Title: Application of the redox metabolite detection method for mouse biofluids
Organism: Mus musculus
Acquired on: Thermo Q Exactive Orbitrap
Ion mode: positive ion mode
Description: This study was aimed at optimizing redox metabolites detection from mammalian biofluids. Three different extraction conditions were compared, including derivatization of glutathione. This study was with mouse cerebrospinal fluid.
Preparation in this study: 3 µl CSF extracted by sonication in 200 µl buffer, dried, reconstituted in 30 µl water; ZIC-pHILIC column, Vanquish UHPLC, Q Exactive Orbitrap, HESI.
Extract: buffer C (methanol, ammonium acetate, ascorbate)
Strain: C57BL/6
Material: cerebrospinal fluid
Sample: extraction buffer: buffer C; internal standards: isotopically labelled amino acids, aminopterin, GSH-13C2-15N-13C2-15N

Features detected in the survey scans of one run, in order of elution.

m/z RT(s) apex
333.300 334 3.0e4
185.117 334 2.9e4
616.477 334 2.9e4
665.465 334 2.8e4
557.246 334 2.7e4
496.420 334 2.5e4
356.221 334 2.5e4
417.376 334 2.4e4
140.107 334 2.1e4
203.143 334 1.9e4
86.096 335 7.8e4
144.927 335 4.2e4
169.122 335 3.4e4
181.040 335 3.2e4
173.119 335 3.1e4
228.207 335 2.9e4
183.083 335 2.6e4
140.118 335 2.5e4
376.059 335 2.5e4
439.381 335 2.3e4
252.159 335 2.3e4
305.171 335 2.1e4
74.098 337 5.9e4
658.509 337 2.7e4
306.300 338 3.3e4
354.123 338 3.1e4
138.091 338 2.9e4
249.108 338 2.8e4
686.199 338 2.7e4
186.076 338 2.4e4
297.069 338 2.0e4
262.165 340 3.4e4
127.112 340 2.4e4
163.071 341 6.6e4
112.039 341 3.4e4
928.830 341 2.2e4
212.064 343 3.9e4
185.053 343 3.5e4
405.299 343 2.8e4
220.118 343 2.7e4
170.118 343 2.6e4
600.467 343 2.4e4
445.119 343 2.3e4
217.107 343 2.3e4
832.239 343 2.1e4
198.112 345 2.9e4
906.842 345 2.9e4
879.817 345 2.5e4
489.360 345 2.5e4
164.055 345 2.5e4
236.124 345 2.3e4
510.311 345 2.2e4
794.721 345 1.9e4
180.102 346 2.0e4
190.082 348 6.7e4
251.046 348 4.0e4
229.043 348 3.5e4
125.096 348 2.7e4
276.071 348 2.4e4
341.218 349 3.9e4
759.220 349 3.5e4
252.159 349 3.3e4
285.200 349 2.9e4
155.045 349 2.8e4
122.060 349 2.7e4
247.226 349 2.6e4
836.766 349 2.5e4
230.175 349 2.1e4
864.798 349 2.0e4
76.076 351 1.1e5
314.146 351 9.7e4
211.011 351 3.5e4
324.128 351 3.3e4
159.157 351 3.0e4
426.209 351 2.9e4
404.235 351 2.8e4
186.160 351 2.8e4
220.177 351 2.5e4
149.013 351 2.4e4
239.128 351 2.2e4
294.122 351 2.1e4
346.310 351 2.1e4
439.382 351 2.1e4
252.188 351 2.0e4
158.045 352 5.0e4
332.005 352 3.0e4
239.102 352 3.0e4
275.258 352 2.9e4
240.969 352 2.8e4
153.066 352 2.6e4
294.263 352 2.4e4
123.092 352 2.1e4
601.522 352 2.0e4
279.180 354 3.0e4
172.097 354 3.0e4
263.076 354 3.0e4
476.321 354 2.8e4
138.043 354 2.6e4
79.021 354 2.4e4
278.087 355 4.0e4
